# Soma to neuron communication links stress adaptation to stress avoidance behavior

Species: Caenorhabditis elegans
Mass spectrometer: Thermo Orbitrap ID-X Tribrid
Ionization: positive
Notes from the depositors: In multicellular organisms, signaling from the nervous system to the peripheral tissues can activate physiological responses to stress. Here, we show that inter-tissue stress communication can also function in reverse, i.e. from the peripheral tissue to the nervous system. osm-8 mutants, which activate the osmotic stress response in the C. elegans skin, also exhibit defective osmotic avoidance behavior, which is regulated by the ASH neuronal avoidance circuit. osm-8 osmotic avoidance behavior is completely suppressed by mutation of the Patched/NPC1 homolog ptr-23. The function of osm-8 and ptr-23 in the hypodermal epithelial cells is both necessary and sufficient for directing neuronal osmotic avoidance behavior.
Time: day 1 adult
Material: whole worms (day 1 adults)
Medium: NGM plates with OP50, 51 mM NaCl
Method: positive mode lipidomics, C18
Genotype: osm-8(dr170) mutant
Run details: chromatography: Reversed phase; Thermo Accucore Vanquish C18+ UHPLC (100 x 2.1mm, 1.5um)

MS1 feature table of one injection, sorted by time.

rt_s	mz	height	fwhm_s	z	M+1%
1150	812.6549	1.7e5	6	-	-
1151	712.6813	4.1e5	6	1	56
1151	856.6789	1.2e5	6	-	-
1153	760.6448	2.1e5	17	1	60
1153	626.6081	1.7e5	11	-	-
1155	750.6602	3.0e5	6	-	-
1155	727.5847	9.6e4	14	-	-
1156	938.7229	2.1e5	8	1	69
1158	1006.7822	1.1e5	8	-	-
1158	956.7674	9.6e4	9	-	-
1159	753.6001	4.6e5	6	1	57
1159	789.6716	3.6e5	6	1	54
1159	818.7234	2.0e5	6	-	-
1159	1001.8258	1.7e5	6	-	-
1159	984.7992	1.6e5	6	-	-
1161	742.6712	5.2e5	6	1	56
1161	755.6660	2.8e5	6	-	-
1161	964.7396	2.7e5	6	1	58
1161	968.8045	2.4e5	6	1	72
1162	694.6709	7.3e5	6	1	53
1162	824.6766	1.9e5	8	-	-
1164	722.6295	7.0e5	6	1	50
1164	751.6624	1.9e5	15	1	39
1164	1008.7980	1.4e5	9	1	85
1165	900.7075	3.8e5	5	-	-
1165	786.6605	3.0e5	8	1	46
1165	662.6448	9.0e4	8	-	-
1167	838.6703	8.4e5	6	1	51
1167	795.6287	7.1e5	6	1	60
1167	699.5951	1.1e5	6	-	-
1168	850.6919	1.2e5	12	-	-
1168	1020.7987	1.1e5	14	1	66
1168	954.7883	1.0e5	12	-	-
1168	438.3489	8.7e4	123	-	-
1170	1032.7987	5.7e5	8	1	62
1171	664.6603	2.0e5	9	-	-
1171	982.7834	1.7e5	14	1	80
1171	844.6783	1.4e5	6	-	-
1171	1010.8123	8.3e4	17	-	-
1173	726.6971	3.4e5	5	-	-
1174	753.6000	5.3e5	6	1	50
1174	774.6606	4.3e5	15	1	62
1174	789.6718	3.5e5	6	-	-
1174	812.6763	3.3e5	8	-	-
1174	982.8195	2.9e5	6	1	65
1174	818.7232	2.9e5	6	-	-
1174	1004.8013	9.7e4	6	-	-
1176	914.7229	4.3e5	6	1	56
1176	888.7075	3.2e5	6	1	61
1176	414.2696	1.9e5	315	-	-
1177	968.8040	7.2e5	5	1	64
1177	800.6762	4.6e5	9	1	61
1177	690.6393	2.6e5	6	-	-
1177	956.8041	2.5e5	6	1	62
1177	718.5382	2.4e5	5	-	-
1177	1013.8621	1.9e5	6	1	54
1177	828.7079	1.8e5	8	-	-
1177	710.6294	1.2e5	23	-	-
1177	888.7647	9.0e4	9	-	-
1179	876.7074	2.1e5	11	1	57
1179	684.6136	2.1e5	11	1	52
1179	864.7073	1.5e5	17	-	-
1179	426.2698	8.3e4	126	-	-
1180	736.6450	8.1e5	20	1	57
1180	940.7391	6.1e5	8	1	75
1180	996.7992	4.7e5	9	1	67
1180	764.6765	4.1e5	11	1	50
1180	970.7831	2.8e5	8	1	56
1180	968.7680	2.5e5	9	-	-
1180	741.6003	1.1e5	17	-	-
1182	676.6600	4.3e5	6	-	-
1182	704.6915	3.0e5	6	-	-
1182	858.6944	2.5e5	6	1	39
1183	678.6766	1.1e5	14	-	-
1185	970.8194	8.4e5	9	1	63
1185	846.7542	5.3e5	6	1	52
1185	765.6692	3.2e5	5	1	18
1185	812.6764	2.9e5	8	1	64
1185	992.8010	2.3e5	9	-	-
1185	1057.9233	2.0e5	9	-	-
1185	1016.8805	1.2e5	5	-	-
1185	1046.8144	1.0e5	12	1	87
1185	994.8188	8.9e4	9	-	-
1186	931.7573	1.5e5	11	-	-
1186	1022.8144	1.4e5	9	1	77
1186	865.7108	9.4e4	14	-	-
1188	838.6919	3.5e5	8	1	64
1188	966.7548	3.3e5	6	-	-
1188	716.6550	2.5e5	6	1	51
1188	1016.8042	2.5e5	6	1	80
1188	724.6450	2.1e5	8	1	42
1188	666.6757	1.0e5	6	-	-
1190	984.7994	4.7e5	11	1	72
1190	678.6396	2.3e5	8	1	51
1190	706.6708	1.6e5	6	-	-
1190	1034.8135	1.5e5	12	1	49
1190	793.6312	1.2e5	6	-	-
1190	1029.8570	1.0e5	6	-	-
1191	890.7232	2.7e5	17	-	-
1191	702.6759	9.4e4	11	-	-
1193	779.6960	6.8e5	8	1	22
1193	755.6158	3.3e5	8	1	50
1193	820.7390	2.2e5	8	1	63
1193	996.8354	1.7e5	8	1	67
1194	826.6921	3.3e5	18	1	58
1196	852.7074	6.9e5	8	1	58
1196	918.8121	1.6e5	11	1	60
1197	624.6289	2.8e5	9	1	35
1197	891.7265	2.0e5	15	-	-
1197	954.7544	1.8e5	6	-	-
1197	707.6673	1.5e5	9	-	-
1199	878.7230	7.3e5	9	1	63
1199	1010.8147	5.3e5	17	-	-
1199	742.6710	5.1e5	6	-	-
1199	666.6397	4.0e5	6	1	51
1199	969.7671	2.6e5	6	-	-
1199	819.6472	1.2e5	9	-	-
1200	664.6602	5.0e5	8	1	43
1200	692.6914	3.7e5	8	1	53
1200	734.7386	3.1e5	9	1	43
1200	738.6608	2.7e5	9	1	61
1200	705.6868	1.8e5	6	-	-
1200	450.3577	1.6e5	105	-	-
1202	721.6899	4.3e5	6	-	-
1202	762.7333	4.2e5	5	-	-
1202	1010.8505	1.7e5	9	-	-
1202	690.6760	1.5e5	8	-	-
1202	647.6337	1.5e5	6	-	-
1203	984.8344	2.7e5	11	1	60
1203	1041.8929	1.1e5	5	-	-
1203	1006.8179	9.3e4	8	-	-
1205	1024.8304	8.4e5	8	1	70
1205	818.7048	6.2e5	6	-	-
1205	970.7855	5.6e5	6	1	52
1205	1018.8190	2.3e5	8	1	49
1205	1111.9355	2.0e5	8	-	-
1205	916.7960	1.7e5	11	1	77
1205	983.8220	1.5e5	8	-	-
1205	932.8265	1.3e5	40	-	-
1205	845.6627	9.3e4	6	-	-
1206	718.6711	2.8e5	9	1	49
1206	968.7702	2.5e5	9	-	-
1206	870.7429	9.4e4	6	-	-
1206	1085.9193	8.8e4	23	-	-
1208	998.8149	5.2e5	17	1	67
1208	762.7699	5.1e5	5	-	-
1208	661.6494	5.0e5	5	1	41
1208	666.6398	2.9e5	8	-	-
1208	909.6942	1.8e5	8	-	-
1208	1086.9589	1.3e5	9	-	-
1208	746.7025	1.2e5	6	-	-
1209	994.8201	5.1e5	8	1	56
1209	998.8484	4.8e5	9	-	-
1209	752.6763	4.8e5	15	1	49
1209	488.3946	1.5e5	90	-	-
1209	890.7807	1.1e5	27	1	63
1209	1095.9404	9.7e4	17	-	-
1209	968.8041	9.4e4	8	1	67
1211	829.7108	5.3e5	12	-	-
1211	834.7547	3.9e5	6	-	-
1211	769.6316	2.5e5	15	1	58
1211	794.7124	2.2e5	8	-	-
1211	859.6779	1.2e5	12	-	-
1211	884.7586	1.0e5	11	-	-
1211	930.8105	9.3e4	43	-	-
1212	704.6914	6.5e5	6	1	39
1212	832.7188	6.3e5	6	-	-
1212	970.8195	2.4e5	9	-	-
1212	904.7961	1.4e5	18	1	64
1214	1012.8299	6.5e5	9	1	70
1214	1020.8343	1.7e5	11	1	64
1214	1099.9342	1.2e5	11	1	87
1214	752.5649	1.2e5	50	-	-
1214	1113.9498	1.2e5	12	-	-
1215	959.7873	3.7e5	15	-	-
1215	821.6628	1.6e5	9	-	-
1217	982.8191	4.7e5	15	1	69
1217	744.6862	1.4e5	6	-	-
1217	1069.9253	1.2e5	8	1	67
1217	922.7752	9.4e4	14	-	-
1217	887.7889	8.9e4	11	-	-
1217	419.3156	8.4e4	11	-	-
1218	848.7701	8.1e5	8	1	73
1218	706.6708	6.2e5	8	1	43
1218	783.6473	5.1e5	8	1	63
1218	685.6103	3.9e5	8	1	50
1218	1008.8351	2.9e5	8	1	67
1218	722.6849	2.6e5	6	-	-
1218	910.7737	2.4e5	11	-	-
1218	885.6939	1.9e5	11	1	84
1218	1022.8495	1.6e5	12	1	68
1218	736.7185	1.5e5	14	-	-
1218	951.8196	9.0e4	15	-	-
1218	512.5037	8.4e4	18	-	-
1220	972.8021	2.5e5	21	-	-
1220	1038.8455	2.2e5	8	1	75
1221	985.8039	5.6e5	8	-	-
1221	936.7901	3.9e5	9	-	-
1221	911.7097	3.4e5	6	1	87
1221	976.8328	2.5e5	8	1	75
1221	901.8047	1.5e5	15	-	-
1221	962.8167	1.4e5	9	-	-
1223	699.6260	6.4e5	5	-	-
1223	1111.9713	2.6e5	5	1	56
1223	835.6786	1.3e5	8	1	84
1223	892.7956	9.0e4	44	-	-
1224	984.8348	7.7e5	9	1	70
1224	1097.9558	6.7e5	8	1	65
1224	873.6940	3.3e5	8	1	57
1224	1018.8178	2.1e5	9	-	-
1224	1071.9397	1.9e5	11	1	70
1224	472.3632	9.1e4	61	-	-
1224	740.6759	8.6e4	12	-	-
1226	675.6647	5.7e5	6	-	-
1226	668.6553	5.4e5	5	-	-
1226	1083.9404	5.4e5	8	1	77
1226	733.7182	3.8e5	6	-	-
1226	748.7172	3.4e5	6	1	66
1226	738.7333	3.1e5	5	-	-
1226	939.8202	3.0e5	8	-	-
1226	1026.8460	2.6e5	9	1	90
1226	719.7069	1.0e5	11	-	-
1226	937.7258	1.0e5	9	-	-
1226	447.3146	9.8e4	41	-	-
1226	277.1797	9.4e4	6	-	-
1228	835.7487	5.2e5	5	-	-
1228	961.8024	4.1e5	9	1	37
1228	990.8487	2.1e5	11	-	-
1229	1085.9551	7.2e5	8	1	66
1229	1099.9705	6.2e5	8	1	68
1229	973.8018	2.2e5	9	-	-
1229	1020.8315	1.5e5	8	-	-
1229	338.3417	1.3e5	61	-	-
1229	253.1798	9.6e4	8	-	-
1231	790.8011	7.0e5	5	1	60
1231	912.7894	3.8e5	9	-	-
1231	986.8169	3.3e5	9	-	-
1231	887.7093	3.1e5	8	1	63
1231	754.6913	3.1e5	6	-	-
1231	1024.8658	2.3e5	9	1	61
1231	393.2909	2.1e5	460	-	-
1231	975.8186	2.0e5	17	-	-
1231	748.7367	1.7e5	5	-	-
1231	963.7417	8.3e4	6	-	-
1232	863.7885	5.2e5	6	-	-
1232	797.6628	3.0e5	14	1	53
1232	822.7442	2.4e5	12	-	-
1232	752.7489	2.1e5	15	-	-
1232	732.7229	2.0e5	8	-	-
1232	861.6942	1.9e5	12	1	44
1232	1040.8604	1.3e5	8	-	-
1232	665.6444	1.2e5	6	-	-
1232	442.2798	9.1e4	50	-	-
1234	1010.8507	4.3e5	9	-	-
1234	849.7637	3.2e5	5	-	-
1234	899.7095	3.0e5	9	1	73
1234	432.3319	2.3e5	123	-	-
1235	768.7070	6.2e5	9	-	-
1235	914.8119	5.3e5	20	1	65
1235	849.6936	3.4e5	8	1	47
1237	938.8078	8.0e5	6	-	-
1237	978.8481	7.2e5	9	1	67
1237	913.7248	5.4e5	6	1	60
1238	836.7608	7.6e5	6	-	-
1238	734.7018	6.2e5	6	1	55
1238	811.6786	5.8e5	8	1	51
1238	1012.8658	3.7e5	9	1	78
1238	993.8671	3.3e5	9	-	-
1238	728.6589	1.1e5	8	-	-
1238	1113.9845	9.4e4	9	-	-
1240	749.7129	8.5e5	6	-	-
1240	863.7086	2.7e5	9	1	65
1240	875.7100	2.6e5	11	1	80
1240	1004.8640	2.2e5	6	1	67
1240	289.2566	1.2e5	120	-	-
1240	1018.8789	1.1e5	6	-	-
1240	439.3823	8.9e4	73	-	-
1241	954.8483	6.8e5	14	1	85
1241	889.7240	2.4e5	8	1	68
1241	383.3308	2.0e5	117	-	-
1241	461.3667	1.6e5	50	-	-
1241	512.5036	8.6e4	15	-	-
1243	705.6755	6.1e5	5	1	31
1243	865.8048	5.7e5	8	-	-
1243	763.7284	4.5e5	5	-	-
1243	901.7247	3.9e5	6	1	53
1243	988.8318	2.9e5	5	-	-
1243	548.3792	1.3e5	29	-	-
1243	497.4241	1.0e5	53	-	-
1243	578.3898	8.2e4	101	-	-
1244	804.8167	5.9e5	5	1	64
1244	748.7536	4.3e5	8	-	-
1244	748.7178	3.2e5	9	-	-
1244	488.3581	1.4e5	35	-	-
1244	253.1797	1.0e5	14	-	-
1244	466.4100	9.0e4	11	-	-
1244	400.3056	8.5e4	23	-	-
1246	980.8633	6.8e5	11	1	71
1246	766.7645	2.9e5	5	-	-
1246	832.6862	2.7e5	8	-	-
1246	915.7403	2.1e5	11	-	-
1246	659.5132	1.6e5	20	-	-
1246	386.3499	9.6e4	73	-	-
1247	995.8824	4.5e5	15	-	-
1247	813.6941	3.5e5	5	-	-
1247	976.8318	1.8e5	18	-	-
1247	645.4977	1.1e5	40	-	-
1247	316.1755	1.0e5	21	-	-
1247	760.5780	1.0e5	14	-	-
1247	251.1640	9.6e4	17	-	-
1249	851.7094	8.1e5	8	1	60
1249	992.8637	5.1e5	8	-	-
1249	825.6944	4.6e5	12	1	53
1249	927.7407	1.6e5	12	-	-
1250	1006.8794	5.7e5	8	-	-
1250	877.7248	3.8e5	6	-	-
1250	878.7282	3.6e5	6	-	-
1250	415.2115	1.5e5	163	-	-
1250	534.3636	1.1e5	61	-	-
1250	261.1484	1.0e5	14	-	-
1252	977.8298	3.8e5	6	-	-
1252	480.3958	3.2e5	151	-	-
1252	1021.8983	3.2e5	6	-	-
1252	1020.8949	3.0e5	6	-	-
1252	682.6707	2.2e5	8	-	-
1252	492.3168	1.3e5	14	-	-
1252	469.3928	1.2e5	43	-	-
1252	279.0932	9.4e4	17	-	-
1252	548.3430	8.4e4	15	-	-
1253	968.8634	7.3e5	17	1	87
1253	891.7410	3.6e5	6	-	-
1253	867.8187	2.1e5	12	-	-
1253	420.2955	1.6e5	69	-	-
1253	766.5808	1.4e5	20	-	-
1253	695.6738	1.4e5	11	-	-
1253	703.5395	1.2e5	64	-	-
1253	518.3687	1.2e5	32	-	-
1253	458.4204	9.8e4	24	-	-
1255	764.7489	6.8e5	6	-	-
1255	994.8784	6.3e5	14	-	-
1255	460.3633	4.2e5	487	-	-
1255	644.4944	2.8e5	248	-	-
1257	884.8476	4.3e5	6	-	-
1257	1008.8926	4.1e5	12	1	72
1257	853.7249	4.0e5	8	-	-
1257	997.8988	3.8e5	14	-	-
1257	732.5468	1.4e5	44	-	-
1257	325.2009	1.1e5	31	-	-
1258	872.8497	4.2e5	6	-	-
1258	424.3632	2.7e5	64	-	-
1258	615.4872	2.1e5	112	-	-
1258	377.3261	1.2e5	38	-	-
1260	570.4575	6.3e5	396	-	-
1260	778.7646	3.3e5	6	-	-
1260	688.5204	2.2e5	140	-	-
1260	408.3684	1.6e5	15	-	-
1261	879.7403	8.2e5	6	1	55
1261	702.5361	2.9e5	336	-	-
1261	841.7242	2.9e5	12	-	-
1261	492.3531	1.1e5	38	-	-
1263	978.8477	3.7e5	8	1	65
1263	628.4994	2.6e5	369	-	-
1264	452.3946	2.9e5	142	-	-
1266	996.8949	5.6e5	17	-	-
1266	371.3154	2.2e5	20	-	-
1266	394.3526	1.4e5	66	-	-
1266	430.2799	1.2e5	9	-	-
1266	348.2379	1.2e5	6	-	-
1267	1010.9102	4.7e5	8	1	71
1267	967.8502	4.5e5	6	-	-
1267	658.5100	3.5e5	386	-	-
1267	1024.9259	3.4e5	14	-	-
1267	909.8641	3.3e5	20	-	-
1267	1022.9085	2.3e5	17	-	-
1267	290.1597	9.9e4	17	-	-
1267	330.2274	9.8e4	17	-	-
1267	366.3729	8.7e4	12	-	-
1269	482.4051	5.8e5	384	-	-
1269	881.7563	5.1e5	12	1	84
1269	556.4419	4.5e5	284	-	-
1269	496.4208	4.4e5	212	-	-
1269	584.4732	3.9e5	376	1	47
1269	571.4608	3.3e5	21	-	-
1269	502.3163	2.0e5	47	-	-
1269	274.2740	2.0e5	219	-	-
1269	465.3769	1.8e5	307	-	-
1269	703.5394	1.4e5	63	-	-
1269	629.5028	1.0e5	125	-	-
1269	790.5884	1.0e5	53	-	-
1269	346.2223	1.0e5	14	-	-
1270	855.7412	1.8e5	9	1	86
1270	922.8220	1.7e5	14	1	64
1270	1022.9329	1.7e5	6	-	-
1270	766.5807	1.4e5	50	-	-
1270	294.2064	1.4e5	365	-	-
1270	603.5345	1.3e5	17	-	-
1270	469.3928	1.1e5	35	-	-
1270	362.2536	9.7e4	17	-	-
1270	508.4571	9.0e4	18	-	-
1272	736.7180	5.9e5	5	-	-
